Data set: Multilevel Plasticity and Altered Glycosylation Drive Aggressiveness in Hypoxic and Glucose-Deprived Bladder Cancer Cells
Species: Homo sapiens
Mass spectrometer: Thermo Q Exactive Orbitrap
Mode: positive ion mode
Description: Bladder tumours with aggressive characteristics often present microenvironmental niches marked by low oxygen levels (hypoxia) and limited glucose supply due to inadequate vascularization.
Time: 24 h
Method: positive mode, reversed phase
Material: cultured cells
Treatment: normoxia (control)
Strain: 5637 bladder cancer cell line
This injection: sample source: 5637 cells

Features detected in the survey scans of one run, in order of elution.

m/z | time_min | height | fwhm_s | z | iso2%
85.085 | 11.39 | 7.0e4 | 44 | - | -
121.065 | 11.39 | 6.9e4 | 32 | - | -
154.123 | 11.39 | 5.5e4 | 19 | - | -
509.492 | 11.39 | 5.4e4 | 21 | - | -
832.237 | 11.41 | 1.2e5 | 292 | - | -
166.049 | 11.41 | 5.2e4 | 15 | - | -
565.537 | 11.41 | 5.1e4 | 5 | - | -
511.490 | 11.43 | 3.0e5 | 310 | - | -
555.458 | 11.43 | 2.9e5 | 315 | - | -
136.040 | 11.43 | 2.0e5 | 12 | - | -
570.527 | 11.43 | 1.9e5 | 314 | - | -
547.545 | 11.43 | 1.3e5 | 289 | - | -
557.530 | 11.43 | 1.3e5 | 298 | - | -
517.498 | 11.43 | 6.7e4 | 157 | - | -
149.988 | 11.43 | 6.2e4 | 25 | - | -
150.043 | 11.43 | 5.4e4 | 20 | - | -
505.442 | 11.43 | 4.9e4 | 5 | - | -
531.459 | 11.45 | 2.6e5 | 280 | - | -
767.575 | 11.45 | 1.5e5 | 134 | - | -
569.530 | 11.45 | 9.3e4 | 291 | - | -
834.238 | 11.45 | 7.5e4 | 285 | - | -
109.084 | 11.45 | 6.8e4 | 70 | - | -
769.590 | 11.45 | 6.3e4 | 70 | - | -
495.457 | 11.45 | 6.2e4 | 59 | - | -
486.504 | 11.45 | 6.0e4 | 20 | - | -
137.132 | 11.45 | 5.9e4 | 12 | - | -
137.107 | 11.45 | 5.5e4 | 147 | - | -
89.060 | 11.45 | 5.0e4 | 38 | - | -
130.120 | 11.45 | 4.9e4 | 25 | - | -
610.557 | 11.45 | 4.8e4 | 19 | - | -
180.064 | 11.47 | 8.2e4 | 319 | - | -
467.444 | 11.47 | 5.0e4 | 13 | - | -
609.543 | 11.47 | 4.7e4 | 12 | - | -
612.503 | 11.50 | 8.8e4 | 7 | - | -
111.117 | 11.50 | 5.3e4 | 9 | - | -
136.005 | 11.52 | 3.0e5 | 30 | - | -
250.988 | 11.52 | 7.2e4 | 17 | - | -
601.537 | 11.52 | 5.7e4 | 17 | - | -
574.554 | 11.52 | 5.5e4 | 16 | - | -
760.218 | 11.52 | 5.0e4 | 44 | - | -
